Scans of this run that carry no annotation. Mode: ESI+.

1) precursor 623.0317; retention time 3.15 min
289.931 : 5
331.945 : 9
351.950 : 7
393.963 : 19
413.970 : 11
415.966 : 11
455.983 : 19
457.978 : 6
475.990 : 20
477.986 : 35
540.004 : 87
541.006 : 10
558.015 : 31
623.031 : 100

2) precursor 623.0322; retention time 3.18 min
289.931 : 4
331.943 : 9
351.951 : 7
393.965 : 20
413.971 : 10
415.968 : 10
455.983 : 15
457.977 : 5
475.990 : 18
477.986 : 30
540.004 : 78
541.006 : 9
558.016 : 25
623.032 : 100

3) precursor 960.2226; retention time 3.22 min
150.070 : 27
215.102 : 7
226.928 : 7
243.097 : 15
244.101 : 7
339.183 : 67
340.192 : 16
341.202 : 31
357.193 : 23
409.202 : 8
420.189 : 45
644.012 : 100
645.008 : 21
703.357 : 10

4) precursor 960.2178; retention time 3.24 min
243.121 : 4
339.135 : 5
339.185 : 71
340.186 : 10
341.199 : 15
342.203 : 10
343.206 : 6
357.190 : 7
420.185 : 11
644.010 : 100
645.018 : 35

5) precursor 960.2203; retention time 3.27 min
90.949 : 7
215.102 : 8
339.135 : 5
339.187 : 49
340.191 : 14
341.202 : 32
343.215 : 9
357.196 : 13
358.200 : 8
420.192 : 12
644.011 : 100
645.017 : 23
705.386 : 5
945.495 : 5

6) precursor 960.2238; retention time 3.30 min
339.181 : 44
340.190 : 22
341.197 : 16
357.199 : 6
358.195 : 6
420.184 : 10
421.190 : 5
644.009 : 100
645.020 : 11

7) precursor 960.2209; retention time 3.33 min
158.945 : 6
339.183 : 78
340.189 : 5
341.196 : 18
343.214 : 7
357.196 : 13
644.010 : 100
645.013 : 19

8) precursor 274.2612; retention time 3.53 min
84.929 : 4
88.046 : 12
99.960 : 4
102.064 : 4
106.059 : 10
107.064 : 3
145.078 : 2
158.906 : 3
192.892 : 3
208.055 : 2
224.922 : 3
230.236 : 4
256.249 : 19
274.261 : 100

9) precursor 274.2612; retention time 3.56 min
70.033 : 4
88.047 : 10
99.958 : 3
102.063 : 7
106.058 : 14
117.045 : 2
158.906 : 3
174.881 : 2
176.919 : 2
186.901 : 2
214.900 : 3
256.250 : 25
257.257 : 3
274.261 : 100

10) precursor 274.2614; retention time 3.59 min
70.033 : 3
84.930 : 3
88.047 : 11
102.064 : 5
106.059 : 8
118.965 : 2
158.904 : 2
208.912 : 2
212.218 : 3
214.903 : 2
230.238 : 3
254.247 : 3
256.248 : 12
274.263 : 100

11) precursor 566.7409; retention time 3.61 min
114.065 : 53
136.089 : 79
142.063 : 90
181.115 : 51
197.111 : 34
215.124 : 64
225.106 : 35
227.985 : 67
229.984 : 80
308.148 : 39
344.694 : 42
391.190 : 100
409.204 : 34
425.230 : 31

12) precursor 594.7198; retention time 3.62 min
227.987 : 18
229.985 : 16
280.100 : 5
314.134 : 10
328.134 : 8
337.138 : 10
352.045 : 10
354.044 : 10
514.174 : 91
514.675 : 35
515.173 : 100
515.673 : 52
516.172 : 15
594.719 : 31

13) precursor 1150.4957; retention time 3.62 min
181.114 : 34
209.112 : 84
215.122 : 53
227.988 : 25
384.206 : 51
391.189 : 31
409.200 : 23
464.115 : 91
465.116 : 28
466.112 : 100
550.287 : 33
1130.486 : 36
1131.488 : 29
1132.486 : 37

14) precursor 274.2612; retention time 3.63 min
70.033 : 3
84.931 : 4
88.045 : 5
99.957 : 2
102.064 : 5
106.060 : 7
130.974 : 3
158.908 : 5
210.912 : 2
230.231 : 4
254.236 : 2
256.250 : 13
257.253 : 4
274.261 : 100

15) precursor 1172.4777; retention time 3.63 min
158.944 : 4
487.277 : 4
800.876 : 4
976.533 : 4
1011.381 : 20
1012.402 : 10
1013.393 : 12
1014.387 : 7
1170.364 : 4
1170.481 : 90
1172.481 : 100

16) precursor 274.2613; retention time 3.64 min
70.034 : 3
84.930 : 5
88.047 : 11
99.961 : 2
102.064 : 6
106.058 : 7
176.920 : 3
191.950 : 2
204.913 : 2
212.220 : 6
222.925 : 2
230.232 : 4
256.249 : 18
274.261 : 100

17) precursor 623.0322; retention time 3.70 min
289.933 : 6
331.944 : 10
351.951 : 7
393.963 : 17
413.970 : 12
415.966 : 12
455.983 : 14
457.978 : 5
475.990 : 17
477.986 : 32
540.004 : 78
541.007 : 9
558.014 : 26
623.032 : 100

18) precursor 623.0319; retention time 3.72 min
289.932 : 5
331.944 : 10
351.950 : 6
393.964 : 18
413.970 : 10
415.967 : 12
455.983 : 18
457.979 : 6
475.990 : 18
477.986 : 29
540.004 : 77
541.008 : 10
558.015 : 27
623.032 : 100

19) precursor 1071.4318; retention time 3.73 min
187.104 : 16
215.101 : 41
227.986 : 22
229.984 : 26
243.098 : 81
268.116 : 35
271.153 : 17
437.235 : 46
498.098 : 100
499.104 : 30
500.097 : 94
501.100 : 23
1051.421 : 19
1053.419 : 26

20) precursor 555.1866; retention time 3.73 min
227.986 : 54
229.985 : 51
294.117 : 15
354.148 : 12
368.143 : 12
377.152 : 17
386.032 : 24
388.028 : 24
532.168 : 10
543.223 : 14
545.181 : 18
545.689 : 12
546.178 : 16
555.187 : 100

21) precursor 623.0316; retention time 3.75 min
289.932 : 5
331.943 : 9
351.950 : 7
393.963 : 17
413.971 : 12
415.967 : 11
455.983 : 15
457.977 : 5
475.989 : 18
477.985 : 32
540.004 : 84
541.005 : 10
558.016 : 26
623.032 : 100

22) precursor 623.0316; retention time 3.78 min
289.929 : 7
331.943 : 9
351.953 : 6
393.964 : 19
413.971 : 12
415.966 : 12
455.983 : 16
457.978 : 6
475.989 : 18
477.986 : 30
540.004 : 85
541.006 : 9
558.013 : 28
623.032 : 100

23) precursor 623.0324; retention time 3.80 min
289.932 : 6
331.943 : 9
351.952 : 8
393.964 : 19
413.971 : 12
415.965 : 11
455.983 : 16
457.981 : 6
475.989 : 18
477.986 : 36
540.004 : 84
541.006 : 10
558.016 : 26
623.031 : 100

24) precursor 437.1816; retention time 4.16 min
274.953 : 6
335.142 : 7
337.109 : 10
353.160 : 8
356.115 : 5
371.171 : 6
373.124 : 9
375.126 : 5
391.137 : 25
398.156 : 6
399.164 : 7
407.121 : 5
409.156 : 12
437.188 : 100

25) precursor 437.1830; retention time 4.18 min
162.939 : 4
303.118 : 4
337.105 : 10
351.069 : 4
353.153 : 6
355.113 : 10
371.171 : 6
373.124 : 5
391.142 : 26
398.157 : 6
407.114 : 8
409.147 : 13
435.163 : 4
437.187 : 100

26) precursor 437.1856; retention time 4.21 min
98.960 : 6
317.139 : 17
318.230 : 10
335.150 : 9
353.158 : 22
371.081 : 6
371.166 : 8
389.184 : 12
391.140 : 11
392.140 : 6
409.155 : 6
409.199 : 8
418.200 : 7
437.189 : 100

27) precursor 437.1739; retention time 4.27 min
335.148 : 13
337.105 : 22
353.156 : 30
355.120 : 24
371.163 : 11
373.127 : 18
391.139 : 100
392.140 : 13
393.139 : 8
407.111 : 17
409.151 : 77
410.152 : 15
412.124 : 10
433.171 : 10

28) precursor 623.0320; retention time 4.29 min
289.932 : 7
331.945 : 11
351.951 : 8
393.963 : 21
413.971 : 12
415.966 : 11
455.983 : 18
457.980 : 5
475.990 : 20
477.986 : 33
540.004 : 85
541.007 : 10
558.016 : 31
623.031 : 100

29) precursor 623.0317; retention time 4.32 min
289.932 : 6
331.943 : 9
351.952 : 8
393.964 : 20
413.971 : 11
415.968 : 12
455.982 : 15
457.977 : 5
475.990 : 20
477.986 : 33
540.004 : 89
541.006 : 9
558.014 : 28
623.032 : 100

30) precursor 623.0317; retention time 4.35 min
289.932 : 6
331.943 : 10
351.951 : 6
393.963 : 19
395.957 : 5
413.970 : 11
415.966 : 11
455.982 : 15
475.991 : 19
477.985 : 29
540.004 : 83
541.006 : 10
558.015 : 29
623.032 : 100

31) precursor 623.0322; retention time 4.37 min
289.931 : 7
331.945 : 12
351.951 : 6
393.964 : 20
413.971 : 14
415.966 : 11
455.983 : 16
457.979 : 4
475.990 : 19
477.986 : 29
540.003 : 83
541.008 : 8
558.016 : 25
623.032 : 100

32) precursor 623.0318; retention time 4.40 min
289.933 : 6
331.945 : 10
351.952 : 8
393.963 : 20
413.972 : 11
415.966 : 11
455.982 : 19
457.978 : 5
475.990 : 20
477.986 : 31
540.004 : 91
541.009 : 11
558.016 : 26
623.032 : 100

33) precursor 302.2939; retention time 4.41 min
81.038 : 4
84.931 : 3
88.046 : 12
97.037 : 3
102.063 : 4
105.043 : 3
106.060 : 10
131.062 : 3
143.065 : 3
158.904 : 3
180.912 : 3
284.283 : 22
285.288 : 5
302.293 : 100

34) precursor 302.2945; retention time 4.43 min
70.031 : 2
88.047 : 7
102.064 : 2
106.059 : 6
141.001 : 2
148.991 : 3
162.895 : 3
171.099 : 3
216.908 : 3
224.923 : 3
258.268 : 5
284.282 : 14
285.284 : 6
302.294 : 100

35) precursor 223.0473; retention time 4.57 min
84.931 : 25
130.983 : 10
169.012 : 10
180.943 : 11
190.982 : 86
191.981 : 13
207.016 : 95
207.901 : 8
208.014 : 11
208.994 : 100
209.994 : 21

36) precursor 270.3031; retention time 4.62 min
102.100 : 3
184.186 : 3
186.203 : 38
187.207 : 5
270.302 : 100

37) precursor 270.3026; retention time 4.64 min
102.100 : 2
132.905 : 2
184.186 : 3
186.203 : 32
187.207 : 3
270.302 : 100

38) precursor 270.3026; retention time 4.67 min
102.102 : 1
184.186 : 4
186.203 : 31
187.204 : 3
270.303 : 100

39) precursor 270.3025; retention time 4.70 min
84.930 : 2
85.071 : 2
102.102 : 3
114.982 : 1
132.904 : 2
148.990 : 2
158.905 : 2
160.900 : 2
178.909 : 1
184.188 : 3
186.202 : 34
187.208 : 3
270.302 : 100

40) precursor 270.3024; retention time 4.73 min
84.931 : 5
97.962 : 2
114.892 : 2
132.903 : 2
134.901 : 3
136.900 : 2
141.939 : 2
159.894 : 2
184.186 : 5
186.202 : 28
188.899 : 3
213.059 : 3
226.238 : 4
270.303 : 100

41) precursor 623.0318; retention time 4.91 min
289.930 : 5
331.943 : 10
351.952 : 8
393.963 : 24
413.971 : 13
415.965 : 13
455.983 : 19
475.989 : 20
477.986 : 31
478.983 : 5
540.003 : 93
541.006 : 9
558.015 : 32
623.031 : 100

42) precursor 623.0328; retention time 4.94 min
289.931 : 6
331.944 : 10
351.951 : 6
393.964 : 19
413.970 : 13
415.965 : 13
455.984 : 17
457.980 : 5
475.989 : 22
477.986 : 34
540.003 : 86
541.004 : 11
558.015 : 30
623.032 : 100

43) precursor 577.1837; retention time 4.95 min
164.899 : 9
232.910 : 5
473.224 : 10
497.227 : 20
498.228 : 7
513.222 : 6
577.186 : 100

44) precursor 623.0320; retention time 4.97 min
289.932 : 5
331.944 : 10
351.951 : 7
393.965 : 19
413.972 : 12
415.966 : 11
455.984 : 18
457.981 : 5
475.989 : 21
477.986 : 31
540.004 : 88
541.007 : 9
558.014 : 27
623.032 : 100

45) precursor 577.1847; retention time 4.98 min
273.911 : 4
492.888 : 6
497.226 : 24
577.183 : 100

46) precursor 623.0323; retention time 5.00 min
289.931 : 5
331.946 : 11
351.952 : 8
393.963 : 19
413.969 : 12
415.967 : 10
455.982 : 14
457.976 : 6
475.990 : 20
477.986 : 35
540.004 : 85
541.006 : 10
558.015 : 30
623.032 : 100

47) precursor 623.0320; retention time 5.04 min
289.932 : 10
331.945 : 18
351.952 : 12
393.964 : 33
413.972 : 20
415.967 : 15
455.983 : 26
457.979 : 9
475.990 : 31
477.986 : 44
540.005 : 100
541.007 : 11
558.016 : 36
623.033 : 59

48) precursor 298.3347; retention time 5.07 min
107.058 : 6
129.045 : 5
131.060 : 4
136.894 : 5
158.910 : 13
186.203 : 53
186.906 : 6
188.905 : 7
194.935 : 6
197.114 : 4
214.903 : 4
254.270 : 10
298.336 : 100

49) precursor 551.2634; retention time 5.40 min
421.237 : 1
447.216 : 2
451.243 : 2
463.210 : 3
493.256 : 4
520.242 : 3
521.252 : 23
522.258 : 8
523.269 : 5
524.271 : 3
525.282 : 2
533.251 : 4
534.266 : 2
551.263 : 100

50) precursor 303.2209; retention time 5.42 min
91.025 : 75
93.041 : 51
105.043 : 100
117.044 : 44
119.061 : 71
131.062 : 86
133.078 : 50
141.047 : 31
143.063 : 30
145.078 : 80
147.094 : 41
159.095 : 33
175.127 : 50
303.221 : 44

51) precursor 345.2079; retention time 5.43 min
91.025 : 52
105.042 : 100
107.059 : 46
109.075 : 32
119.059 : 38
120.942 : 75
131.061 : 68
145.077 : 35
146.074 : 37
176.125 : 46
233.076 : 47
264.185 : 64
285.209 : 34
303.221 : 55

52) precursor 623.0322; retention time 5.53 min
289.932 : 7
291.927 : 5
331.944 : 11
351.952 : 9
393.965 : 18
413.970 : 14
415.967 : 14
455.984 : 17
475.990 : 21
477.985 : 34
540.004 : 91
541.007 : 9
558.016 : 32
623.032 : 100

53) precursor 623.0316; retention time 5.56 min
289.931 : 6
331.943 : 9
351.951 : 6
393.964 : 19
413.971 : 14
415.966 : 14
455.983 : 15
475.991 : 20
477.985 : 31
478.985 : 4
540.004 : 91
541.006 : 12
558.016 : 26
623.031 : 100

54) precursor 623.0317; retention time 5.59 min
289.931 : 5
331.944 : 10
351.952 : 7
393.964 : 18
413.971 : 9
415.966 : 12
455.984 : 17
457.978 : 6
475.991 : 19
477.986 : 30
540.003 : 79
541.007 : 9
558.015 : 25
623.032 : 100

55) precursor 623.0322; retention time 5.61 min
289.931 : 7
331.943 : 12
351.951 : 10
393.964 : 21
413.970 : 12
415.966 : 12
455.983 : 16
457.980 : 6
475.990 : 19
477.986 : 36
540.004 : 86
541.008 : 11
558.015 : 31
623.032 : 100

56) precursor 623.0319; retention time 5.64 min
289.931 : 7
331.945 : 10
351.952 : 8
393.963 : 17
413.972 : 13
415.966 : 11
455.983 : 17
457.978 : 6
475.989 : 17
477.985 : 34
540.004 : 88
541.011 : 9
558.015 : 29
623.031 : 100

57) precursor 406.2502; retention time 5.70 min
70.033 : 3
138.031 : 2
316.215 : 10
334.225 : 42
335.229 : 7
406.249 : 100

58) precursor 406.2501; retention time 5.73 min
70.034 : 2
288.219 : 2
316.215 : 10
334.225 : 39
335.228 : 7
406.250 : 100

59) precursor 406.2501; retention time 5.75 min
316.214 : 12
334.225 : 44
335.229 : 7
406.250 : 100

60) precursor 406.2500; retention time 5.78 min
288.217 : 2
316.215 : 10
317.217 : 2
334.225 : 39
335.230 : 8
406.250 : 100

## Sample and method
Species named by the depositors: Rivulariaceae
MS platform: maXis
Sample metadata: method: C18 reversed phase LC-MS/MS, maXis Q-TOF, ESI
Title: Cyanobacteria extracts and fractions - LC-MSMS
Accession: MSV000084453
